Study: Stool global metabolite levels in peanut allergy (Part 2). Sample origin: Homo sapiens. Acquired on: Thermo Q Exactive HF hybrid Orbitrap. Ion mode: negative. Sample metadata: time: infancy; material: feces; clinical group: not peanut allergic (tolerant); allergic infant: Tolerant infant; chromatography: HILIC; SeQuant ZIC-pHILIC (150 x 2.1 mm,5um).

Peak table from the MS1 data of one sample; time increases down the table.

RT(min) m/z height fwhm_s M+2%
10.93 98.966 4.7e4 15 -
10.93 129.091 4.6e4 11 -
10.93 131.090 4.4e4 8 -
10.93 125.899 4.3e4 7 -
10.93 122.024 4.1e4 17 -
10.93 163.061 4.1e4 9 -
10.93 98.024 4.0e4 43 -
10.95 174.077 2.1e5 16 -
10.95 254.067 2.1e5 15 -
10.95 118.073 1.1e5 12 -
10.95 144.037 8.6e4 42 -
10.95 308.161 8.1e4 16 -
10.95 176.044 8.0e4 12 -
10.95 103.039 7.7e4 21 -
10.95 373.209 7.5e4 11 -
10.95 150.055 5.3e4 15 -
10.95 281.249 4.0e4 26 -
10.98 177.082 1.9e5 5 -
10.98 129.019 1.4e5 20 -
10.98 176.996 1.3e5 12 -
10.98 234.169 9.4e4 97 -
10.98 305.087 7.9e4 23 -
10.98 160.033 6.7e4 11 -
10.98 261.061 6.1e4 15 -
10.98 139.984 5.7e4 8 -
10.98 162.069 4.6e4 10 -
10.98 459.136 4.4e4 10 -
10.98 93.045 4.3e4 15 -
10.98 126.055 3.9e4 13 -
11.00 365.089 2.4e5 16 -
11.00 147.029 2.1e5 10 -
11.00 153.018 9.3e4 8 -
11.00 231.051 7.2e4 14 -
11.00 131.071 6.4e4 24 -
11.00 155.059 5.5e4 15 -
11.00 277.056 5.3e4 22 -
11.02 100.985 2.5e5 13 -
11.02 101.060 1.0e5 12 -
11.02 187.061 8.8e4 24 -
11.02 202.035 8.3e4 16 -
11.02 224.056 8.2e4 9 -
11.02 309.132 5.8e4 12 -
11.02 115.039 5.8e4 15 -
11.02 274.177 5.4e4 10 -
11.02 560.184 4.8e4 9 -
11.02 185.045 4.3e4 10 -
11.02 197.031 4.2e4 7 -
11.02 187.024 4.1e4 13 -
11.05 176.998 1.8e5 13 -
11.05 218.066 1.7e5 13 -
11.05 189.062 1.3e5 9 -
11.05 275.125 1.2e5 27 -
11.05 165.055 1.1e5 44 -
11.05 95.975 1.0e5 13 -
11.05 154.027 1.0e5 14 -
11.05 115.076 8.5e4 23 -
11.05 345.155 8.1e4 20 -
11.05 190.072 6.3e4 22 -
11.05 164.981 6.1e4 7 -
11.05 344.084 5.6e4 25 -
11.05 128.035 5.5e4 12 -
11.05 394.147 5.1e4 17 -
11.05 91.027 5.0e4 9 -
11.05 303.119 4.8e4 12 -
11.05 99.044 4.5e4 8 -
11.07 248.077 1.1e5 19 -
11.07 292.104 8.7e4 21 -
11.07 103.039 7.7e4 5 -
11.07 436.157 6.7e4 23 -
11.07 117.019 6.0e4 16 -
11.07 245.089 6.0e4 14 -
11.07 92.021 5.4e4 16 -
11.07 466.168 5.0e4 19 -
11.07 489.146 4.7e4 9 -
11.07 410.124 4.6e4 13 -
11.07 297.083 4.5e4 25 -
11.09 93.033 1.9e5 41 -
11.09 309.109 1.4e5 21 -
11.09 262.039 1.2e5 28 -
11.09 227.023 9.5e4 16 -
11.09 99.007 8.6e4 16 -
11.09 148.043 5.0e4 44 -
11.09 345.142 4.2e4 20 -
11.11 202.083 1.8e5 16 -
11.11 281.088 1.6e5 41 -
11.11 89.038 1.5e5 8 -
11.11 123.901 9.8e4 7 -
11.11 300.039 9.6e4 19 -
11.11 164.071 9.2e4 21 -
11.11 114.055 8.4e4 13 -
11.11 235.046 7.8e4 11 -
11.11 196.054 6.7e4 17 -
11.11 273.134 5.7e4 9 -
11.11 279.072 5.7e4 18 -
11.11 196.077 5.5e4 13 -
11.11 103.998 5.4e4 10 -
11.11 276.039 5.3e4 16 -
11.11 171.029 4.4e4 16 -
11.11 370.999 4.0e4 6 -
11.13 96.969 1.5e5 10 -
11.13 305.135 1.3e5 16 -
11.13 131.045 1.1e5 17 -
11.13 221.066 1.0e5 51 -
11.13 293.099 8.5e4 34 -
11.13 233.066 6.8e4 36 -
11.13 138.019 6.4e4 7 -
11.13 83.013 6.4e4 16 -
11.13 235.170 6.4e4 21 -
11.13 102.026 6.2e4 41 -
11.13 485.151 6.1e4 20 -
11.13 500.134 5.2e4 16 -
11.13 98.024 5.0e4 5 -
11.13 80.964 4.5e4 5 -
11.13 74.990 4.5e4 10 -
11.13 192.051 3.9e4 13 -
11.15 164.980 8.8e4 14 -
11.15 95.979 8.1e4 49 -
11.15 356.120 8.0e4 25 -
11.15 111.019 7.2e4 14 -
11.15 96.976 5.2e4 7 -
11.15 302.135 4.4e4 20 -
11.15 105.001 4.1e4 9 -
11.17 88.024 2.8e5 6 -
11.17 179.012 2.1e5 17 -
11.17 311.110 2.0e5 16 -
11.17 91.039 1.1e5 28 -
11.17 122.503 6.1e4 9 -
11.17 207.051 5.7e4 10 -
11.17 274.105 4.9e4 13 -
11.17 376.092 4.3e4 9 -
11.17 212.056 4.1e4 12 -
11.19 189.076 2.1e5 13 -
11.19 100.985 2.0e5 13 -
11.19 89.008 1.8e5 16 -
11.19 99.008 1.0e5 21 -
11.19 387.060 9.7e4 32 -
11.19 113.001 8.1e4 10 -
11.19 186.051 7.4e4 5 -
11.19 266.088 7.0e4 37 -
11.19 163.024 6.6e4 14 -
11.19 71.002 6.4e4 16 -
11.19 117.018 6.2e4 9 -
11.19 101.005 5.9e4 10 -
11.19 323.062 5.7e4 11 -
11.19 170.045 5.6e4 7 -
11.19 548.173 5.6e4 9 -
11.19 358.996 5.4e4 13 -
11.19 260.077 5.4e4 14 -
11.19 241.983 4.8e4 17 -
11.19 309.083 4.3e4 12 -
11.19 417.125 4.3e4 16 -
11.19 260.089 4.2e4 8 -
11.21 201.037 2.5e5 43 -
11.21 262.093 2.2e5 15 -
11.21 72.992 1.8e5 39 -
11.21 103.039 8.7e4 12 -
11.21 304.104 8.2e4 12 -
11.21 275.088 7.4e4 11 -
11.21 158.045 5.9e4 17 -
11.21 358.209 5.2e4 11 -
11.21 91.038 4.8e4 7 -
11.21 399.132 4.3e4 14 -
11.23 276.109 2.5e5 15 -
11.23 323.110 8.5e4 12 -
11.23 111.019 7.4e4 14 -
11.23 428.087 7.4e4 8 -
11.23 546.172 6.9e4 10 -
11.23 71.023 6.9e4 7 -
11.23 161.082 6.8e4 27 -
11.23 92.046 6.5e4 12 -
11.23 257.125 6.5e4 15 -
11.23 97.028 6.2e4 8 -
11.23 189.040 6.0e4 7 -
11.23 211.036 5.0e4 4 -
11.23 79.956 4.0e4 7 -
11.26 153.016 2.7e5 29 -
11.26 88.054 2.6e5 8 -
11.26 499.130 2.5e5 20 -
11.26 311.098 2.4e5 49 -
11.26 547.168 2.1e5 17 -
11.26 253.056 1.8e5 20 -
11.26 96.969 1.7e5 11 -
11.26 269.088 1.5e5 24 -
11.26 225.007 1.4e5 49 -
11.26 75.008 1.0e5 42 -
11.26 355.088 1.0e5 16 -
11.26 321.080 8.5e4 21 -
11.26 211.082 7.9e4 19 -
11.26 171.138 7.8e4 41 -
11.26 186.052 7.8e4 4 -
11.26 248.023 7.3e4 9 -
11.26 382.135 7.3e4 15 -
11.26 129.055 6.9e4 22 -
11.26 129.019 6.9e4 6 -
11.26 188.092 6.5e4 7 -
11.26 190.018 6.3e4 10 -
11.26 215.114 6.2e4 6 -
11.26 261.059 6.2e4 7 -
11.26 226.057 5.8e4 11 -
11.26 240.072 5.5e4 11 -
11.26 176.071 5.2e4 10 -
11.26 275.023 4.7e4 14 -
11.26 132.038 4.6e4 13 -
11.26 242.120 4.1e4 38 -
11.28 95.013 2.6e5 23 -
11.28 157.123 1.4e5 21 -
11.28 406.102 1.3e5 14 -
11.28 115.039 8.4e4 19 -
11.28 257.067 7.9e4 8 -
11.28 299.099 7.7e4 17 -
11.28 123.901 6.7e4 7 -
11.28 326.109 5.7e4 11 -
11.28 203.017 5.3e4 19 -
11.28 244.082 4.5e4 11 -
11.28 276.073 4.5e4 19 -
11.31 417.096 2.4e5 23 -
11.31 123.981 2.4e5 10 -
11.31 117.018 6.2e4 10 -
11.31 484.167 4.1e4 13 -
11.33 125.024 1.3e5 28 -
11.33 174.985 5.5e4 30 -
11.33 336.098 5.1e4 8 -
11.33 112.016 4.7e4 11 -
11.33 381.085 4.4e4 15 -
11.33 371.073 4.4e4 12 -
11.35 145.050 2.0e5 14 -
11.35 79.956 1.7e5 7 -
11.35 382.048 9.1e4 10 -
11.35 218.010 8.2e4 13 -
11.35 115.076 7.9e4 11 -
11.35 71.023 7.5e4 12 -
11.35 289.140 6.1e4 11 -
11.35 111.007 5.5e4 16 -
11.35 147.029 5.0e4 10 -
11.37 288.120 1.8e5 16 -
11.37 179.098 1.4e5 10 -
11.37 326.053 1.2e5 14 -
11.37 79.956 1.2e5 14 -
11.37 206.010 1.1e5 13 -
11.37 111.008 9.9e4 13 -
11.37 159.030 8.9e4 10 -
11.37 101.060 8.7e4 48 -
11.37 131.071 8.5e4 9 -
11.37 161.008 7.6e4 14 -
11.37 131.090 5.2e4 7 -
11.37 163.049 4.9e4 8 -
11.40 130.050 2.3e5 17 -
11.40 173.009 8.3e4 16 -
11.40 427.126 7.8e4 16 -
11.40 123.679 7.4e4 15 -
11.40 124.335 7.1e4 19 -
11.40 233.103 5.3e4 13 -
11.40 334.081 5.0e4 9 -
11.40 241.035 4.6e4 12 -
11.40 236.077 4.5e4 21 -
11.40 88.047 4.4e4 4 -
11.42 125.006 2.4e5 12 -
11.42 507.150 2.4e5 16 -
11.42 173.045 1.8e5 14 -
11.42 167.997 1.7e5 14 -
11.42 79.956 1.5e5 8 -
11.42 210.040 1.5e5 13 -
11.42 220.178 1.2e5 128 -
11.42 303.976 9.3e4 14 -
11.42 267.099 9.2e4 14 -
11.42 313.071 8.6e4 9 -
11.42 125.003 8.0e4 12 -
11.42 129.091 4.9e4 7 -
11.42 209.045 4.8e4 13 -
11.42 149.986 4.5e4 13 -
11.42 117.018 4.5e4 16 -
11.42 362.076 4.1e4 9 -
11.42 368.120 4.1e4 17 -
11.44 144.066 1.6e5 15 -
11.44 161.056 8.9e4 17 -
11.44 114.055 6.0e4 23 -
11.44 233.066 5.7e4 26 -
11.44 125.024 5.4e4 15 -
11.44 304.115 5.3e4 16 -
11.44 261.073 4.8e4 13 -
11.48 175.024 1.5e5 19 -
11.48 163.999 1.3e5 16 -
11.48 204.051 9.5e4 23 -
11.48 295.093 8.8e4 16 -
11.48 129.055 6.2e4 20 -
11.48 117.055 5.9e4 13 -
11.48 145.061 5.6e4 18 -
11.48 94.029 3.9e4 4 -
11.49 367.172 1.7e5 14 -
11.49 111.019 7.6e4 37 -
11.49 80.011 5.6e4 11 -
11.49 115.039 5.1e4 10 -
11.49 188.010 4.1e4 5 -
11.49 179.013 4.0e4 10 -
11.51 259.013 1.1e5 14 -
11.51 91.039 1.0e5 20 -
11.51 207.989 9.8e4 13 -
11.51 115.076 8.4e4 12 -
11.51 394.102 7.4e4 21 -
11.51 180.030 6.4e4 18 -
11.51 138.019 5.1e4 22 -
11.51 92.021 4.8e4 15 -
11.51 465.139 4.1e4 16 -
11.53 223.108 1.2e5 19 -
11.53 163.024 8.2e4 14 -
11.53 131.070 5.9e4 13 -
11.53 178.017 4.3e4 10 -
11.53 297.973 4.2e4 13 -
11.53 114.027 4.1e4 7 -
11.56 123.901 5.2e4 16 -
11.59 466.123 2.1e5 22 -
11.59 216.051 1.8e5 29 -
11.59 89.008 8.7e4 19 -
11.59 268.086 8.2e4 19 -
11.59 103.039 7.2e4 32 -
11.59 265.083 6.3e4 13 -
11.59 248.077 5.7e4 20 -
11.59 122.024 4.3e4 52 -
11.61 91.039 7.6e4 17 -
11.61 94.963 7.1e4 39 -
11.64 291.048 2.0e5 13 -
11.64 326.109 1.9e5 13 -
11.64 215.056 9.8e4 19 -
11.64 293.042 6.1e4 10 -
11.64 318.130 5.3e4 34 -
11.66 146.013 2.2e5 9 -
11.66 234.062 1.8e5 15 -
11.66 203.056 1.8e5 22 -
11.66 211.024 1.2e5 20 -
11.66 76.969 8.9e4 13 -
11.66 131.045 6.2e4 9 -
11.66 271.060 4.9e4 10 -
11.66 148.043 4.1e4 31 -
11.66 149.045 4.0e4 7 -
11.69 223.046 2.0e5 21 -
11.69 111.005 1.1e5 17 -
11.69 101.060 1.0e5 59 -
11.69 103.998 5.0e4 7 -
11.69 340.125 4.6e4 23 -
11.69 146.465 4.5e4 20 -
11.71 95.979 1.2e5 27 -
11.71 186.025 6.9e4 14 -
11.71 249.061 6.6e4 30 -
11.71 94.963 6.3e4 9 -
11.71 115.039 6.0e4 27 -
11.71 94.997 4.8e4 20 -
11.71 150.055 4.8e4 31 -
11.71 300.352 4.7e4 9 -
11.71 233.154 4.5e4 19 -
11.74 223.028 1.5e5 14 -
11.74 356.146 1.1e5 15 -
11.74 749.199 9.8e4 17 -
11.74 87.008 9.5e4 30 -
11.74 188.962 7.8e4 12 -
11.74 309.109 7.3e4 19 -
11.74 222.977 6.9e4 12 -
11.74 458.151 6.9e4 15 -
11.74 202.003 6.7e4 15 -
11.74 340.097 6.6e4 9 -
11.74 147.029 6.5e4 6 -
11.74 89.043 5.8e4 15 -
11.74 174.985 5.1e4 16 -
11.74 196.025 4.7e4 12 -
11.74 287.172 4.6e4 16 -
11.74 134.960 4.2e4 40 -
11.76 93.033 2.3e5 33 -
11.76 207.051 2.3e5 21 -
11.76 246.044 2.2e5 15 -
11.76 453.101 1.8e5 12 -
11.76 217.035 1.7e5 14 -
11.76 205.071 1.5e5 28 -
11.76 280.020 7.9e4 15 -
11.76 147.042 7.9e4 11 -
11.76 293.099 7.2e4 10 -
11.76 283.264 6.3e4 43 -
11.76 250.058 6.1e4 10 -
11.76 353.048 5.5e4 9 -
11.76 117.074 5.4e4 6 -
11.76 222.044 5.3e4 9 -
11.76 163.024 4.8e4 12 -
11.76 145.627 4.6e4 20 -
11.76 229.035 4.4e4 20 -
11.76 835.199 4.2e4 17 -
11.78 315.081 2.1e5 12 -
11.78 173.999 1.6e5 9 -
11.78 278.088 1.6e5 18 -
11.78 174.083 1.3e5 6 -
11.78 165.055 1.0e5 32 -
11.78 198.040 6.1e4 17 -
11.78 117.055 5.7e4 31 -
11.78 96.975 5.4e4 28 -
11.78 374.157 4.0e4 12 -
11.81 182.046 1.1e5 14 -
11.81 147.042 9.6e4 12 -
11.81 91.039 8.4e4 27 -
11.81 85.028 7.2e4 30 -
11.81 89.038 6.3e4 23 -
11.81 290.070 5.7e4 15 -
11.81 162.040 5.5e4 14 -
11.81 112.040 4.7e4 16 -
